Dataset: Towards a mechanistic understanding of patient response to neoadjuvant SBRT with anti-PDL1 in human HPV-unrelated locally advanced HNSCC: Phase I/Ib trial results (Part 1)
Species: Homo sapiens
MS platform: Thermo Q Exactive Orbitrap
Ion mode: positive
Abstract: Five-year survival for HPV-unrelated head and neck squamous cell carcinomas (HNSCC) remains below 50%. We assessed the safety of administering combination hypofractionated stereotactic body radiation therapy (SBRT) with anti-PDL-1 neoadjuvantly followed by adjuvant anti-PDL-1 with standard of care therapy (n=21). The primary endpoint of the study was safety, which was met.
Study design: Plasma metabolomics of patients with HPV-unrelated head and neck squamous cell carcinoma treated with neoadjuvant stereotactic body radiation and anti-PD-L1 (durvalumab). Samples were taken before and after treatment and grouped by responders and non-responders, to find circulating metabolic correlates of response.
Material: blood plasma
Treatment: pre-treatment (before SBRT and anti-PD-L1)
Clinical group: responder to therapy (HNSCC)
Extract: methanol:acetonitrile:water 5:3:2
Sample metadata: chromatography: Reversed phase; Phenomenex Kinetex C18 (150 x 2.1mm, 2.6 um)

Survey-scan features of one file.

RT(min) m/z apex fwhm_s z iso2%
2.94 104.107 7.2e5 2 1 -
2.99 104.107 5.2e5 2 - -
3.09 104.107 3.8e5 2 - -
3.19 104.107 4.8e5 2 - -
3.22 140.082 1.2e7 61 - -
3.25 104.107 6.4e5 2 - -
3.32 76.040 3.0e6 11 - -
3.35 74.097 4.1e5 6 - -
3.40 98.072 1.8e6 34 - -
3.40 138.066 1.5e6 34 - -
3.40 95.061 1.5e6 34 1 -
3.40 74.061 1.1e6 32 - -
3.40 72.045 8.2e5 34 1 -
3.40 75.056 8.1e5 34 - -
3.40 68.050 7.4e5 36 - -
3.40 115.051 4.5e5 32 - -
3.40 84.045 4.3e5 48 - -
3.40 113.071 5.2e6 35 1 -
3.40 71.061 2.0e6 38 - -
3.40 97.077 1.2e6 34 1 -
3.40 110.072 1.1e6 34 - -
3.40 141.085 7.5e5 61 1 -
3.40 108.056 7.2e5 29 - -
3.40 123.056 4.0e5 33 - -
3.48 104.107 5.2e5 2 - -
3.48 758.569 5.2e5 3 1 -
3.48 760.584 4.1e5 3 1 14
3.50 137.082 8.8e5 36 - -
3.53 112.087 6.7e5 27 - -
3.54 111.092 6.4e5 27 - -
3.54 126.103 5.7e5 19 - -
3.54 87.092 5.2e5 19 - -
3.55 109.076 3.9e5 33 1 -
3.63 85.077 2.5e6 25 - -
3.63 69.046 4.5e5 27 - -
3.63 84.056 3.7e5 29 - -
3.67 83.061 3.6e7 46 1 -
3.67 124.087 4.6e6 30 - -
3.67 179.093 3.8e6 39 - -
3.67 122.072 3.0e6 34 - -
3.67 163.098 2.9e6 30 1 -
3.67 101.071 2.5e6 38 - -
3.67 84.081 1.7e6 35 - -
3.67 124.051 1.7e6 33 - -
3.67 136.087 1.1e6 27 - -
3.67 161.082 1.0e6 30 - -
3.67 152.082 7.2e5 35 - -
3.67 120.056 7.0e5 29 1 -
3.67 121.064 6.1e5 30 - -
3.67 166.097 5.9e5 36 1 -
3.67 135.079 5.5e5 30 1 -
3.67 371.101 5.5e5 46 1 -
3.67 148.087 4.9e5 27 - -
3.67 149.082 4.8e5 27 1 -
3.67 125.071 4.5e5 34 1 5
3.67 154.097 4.5e5 36 1 -
3.67 175.098 4.3e5 25 - -
3.67 160.074 4.3e5 30 1 -
3.67 134.071 4.1e5 27 - -
3.70 96.056 6.6e5 27 - -
3.71 81.045 7.7e6 27 1 -
3.71 85.040 4.8e6 30 1 -
3.71 99.056 4.7e6 27 - -
3.71 100.064 4.7e6 35 - -
3.71 72.069 2.2e6 31 - -
3.78 90.977 3.8e5 2 - -
3.79 167.013 3.1e6 2 1 -
3.79 144.982 2.6e6 1 1 44
3.79 74.097 1.7e6 2 1 -
3.79 104.108 1.0e6 2 1 -
3.79 105.043 7.9e5 2 - -
3.79 151.035 7.4e5 2 1 16
3.79 123.049 9.8e5 2 - -
3.80 102.034 1.6e7 7 - -
3.80 131.534 1.2e7 5 - -
3.80 122.547 9.5e6 2 - -
3.80 94.046 5.4e6 2 - -
3.80 132.531 5.0e6 5 - -
3.80 223.988 2.9e6 2 - -
3.80 184.986 2.4e6 2 - -
3.80 81.521 2.0e6 5 - -
3.80 102.536 1.4e6 5 - -
3.80 132.035 1.3e6 5 - -
3.80 95.045 8.9e5 2 - -
3.80 114.559 8.7e5 2 - -
3.80 186.981 8.7e5 2 - -
3.80 91.505 7.2e5 8 - -
3.80 94.546 6.9e5 2 - -
3.80 133.530 6.8e5 5 - -
3.80 208.039 5.8e5 2 - -
3.80 73.533 5.3e5 2 - -
3.80 94.547 4.6e5 2 - -
3.80 104.031 3.9e5 5 - -
3.80 112.018 7.7e6 8 - -
3.80 758.569 5.8e6 4 1 -
3.80 139.988 5.6e6 7 1 35
3.80 760.584 4.3e6 4 1 11
3.80 181.014 2.6e6 5 1 35
3.80 782.569 2.5e6 4 1 -
3.80 786.600 2.1e6 3 1 18
3.80 111.040 2.1e6 6 - -
3.80 90.508 2.1e6 8 - -
3.80 111.520 2.1e6 5 - -
3.80 139.018 2.1e6 11 - -
3.80 111.522 1.9e6 8 - -
3.80 205.017 1.4e6 4 1 104
3.80 784.584 1.4e6 4 1 -
3.80 108.023 1.3e6 7 - -
3.80 123.041 1.2e6 2 - -
3.80 149.988 1.1e6 7 - -
3.80 113.017 1.1e6 8 - -
3.80 226.012 9.4e5 2 - -
3.80 164.067 7.0e5 2 - -
3.80 734.569 6.5e5 4 1 -
3.80 806.569 6.4e5 4 1 -
3.80 215.984 6.3e5 6 - -
3.80 112.520 6.2e5 8 - -
3.80 774.600 5.6e5 4 1 -
3.80 398.762 5.6e5 2 2 -
3.80 808.584 5.5e5 4 1 -
3.80 209.013 5.4e5 5 - -
3.80 178.991 5.4e5 19 - -
3.80 406.748 5.2e5 8 - -
3.80 133.033 5.1e5 3 - -
3.80 343.787 4.1e5 5 - -
3.80 217.979 4.1e5 8 - -
3.80 748.585 4.0e5 3 1 -
3.80 228.007 3.7e5 2 - -
3.82 84.058 4.7e5 3 - -
3.82 520.340 2.8e6 4 1 -
3.82 524.371 2.7e6 6 1 7
3.82 522.355 2.7e6 6 - -
3.82 703.574 2.2e6 5 1 10
3.82 496.340 1.0e6 7 - -
3.82 184.073 9.2e5 4 - -
3.82 343.286 9.2e5 5 - -
3.82 544.339 4.7e5 4 - -
3.82 468.308 4.1e5 4 1 -
3.82 701.559 4.1e5 5 1 -
3.84 109.522 1.8e6 8 - -
3.84 140.951 5.0e5 8 - -
3.85 83.061 6.5e7 15 1 -
3.85 111.021 1.9e7 8 - -
3.85 84.082 2.6e6 12 1 -
3.85 74.097 1.9e6 6 1 -
3.85 195.993 1.5e6 16 1 -
3.85 130.522 1.3e6 8 - -
3.85 523.359 7.9e5 6 - -
3.85 97.077 6.7e5 16 - -
3.85 116.525 5.1e5 6 - -
3.85 102.128 3.8e5 6 - -
3.86 156.991 2.9e6 19 1 -
3.86 167.999 2.1e6 16 - -
3.86 346.009 1.3e6 12 1 -
3.86 97.992 5.0e5 20 - -
3.86 198.017 4.4e5 11 - -
3.86 174.957 4.3e5 8 - -
3.87 115.964 3.8e5 7 - -
3.89 153.993 4.5e5 12 - -
3.89 288.641 5.2e5 7 2 -
3.91 110.522 6.2e6 3 - -
3.91 310.162 4.2e5 7 - -
3.91 369.351 3.8e5 8 - -
3.93 68.994 1.3e6 4 - -
3.93 104.107 8.5e5 4 - -
3.93 130.533 2.5e6 9 - -
3.93 117.028 5.0e5 4 - -
3.93 163.990 4.7e5 7 - -
3.94 110.020 1.3e8 9 1 -
3.94 154.990 6.3e7 9 1 -
3.94 182.985 2.2e7 9 - -
3.94 113.964 1.0e7 9 1 -
3.94 110.522 9.6e6 7 - -
3.94 196.017 8.3e6 7 1 -
3.94 213.983 5.0e6 8 1 32
3.94 152.995 3.9e6 9 1 -
3.94 138.995 2.8e6 7 1 -
3.94 224.012 1.8e6 7 1 -
3.94 110.519 1.6e6 8 - -
3.94 155.991 1.3e6 7 1 -
3.94 158.986 1.2e6 19 - -
3.94 137.988 1.2e6 9 1 7
3.94 88.510 1.0e6 8 - -
3.94 199.029 7.7e5 15 - -
3.94 200.996 6.3e5 10 - -
3.94 328.915 6.2e5 6 - -
3.94 131.930 5.2e5 9 - -
3.94 180.022 4.7e5 7 - -
3.94 170.961 4.6e5 9 - -
3.94 155.987 4.6e5 9 - -
3.94 78.000 4.3e5 8 - -
3.94 194.021 4.3e5 8 - -
3.94 287.980 3.8e5 9 - -
3.96 89.507 1.6e7 8 - -
3.96 98.513 1.1e7 9 - -
3.96 109.023 8.3e6 9 - -
3.96 172.956 7.1e6 10 1 31
3.96 141.959 2.6e6 8 1 3
3.96 68.994 1.7e6 3 - -
3.96 180.990 1.4e6 9 1 -
3.96 90.009 1.2e6 8 - -
3.96 183.989 1.0e6 9 - -
3.96 109.524 7.6e5 8 - -
3.96 97.969 4.6e5 8 - -
3.97 117.028 5.0e5 4 - -
3.98 97.515 6.7e5 11 - -
4.00 171.034 6.5e5 20 - -
4.00 111.969 6.1e5 9 - -
4.00 115.964 5.0e5 17 - -
4.00 143.040 1.1e6 20 - -
4.00 158.003 9.4e5 26 - -
4.00 99.014 6.4e5 11 - -
4.00 130.008 5.7e5 23 - -
4.00 126.972 5.6e5 18 - -
4.00 173.030 4.4e5 20 - -
4.03 68.994 7.5e5 5 - -
4.03 145.035 5.9e5 19 - -
4.11 110.522 2.4e6 3 - -
4.17 110.522 1.6e6 1 - -
4.17 104.107 1.4e6 4 - -
4.20 110.522 1.3e6 2 - -
4.23 110.522 8.6e5 8 - -
4.34 104.107 1.7e6 6 - -
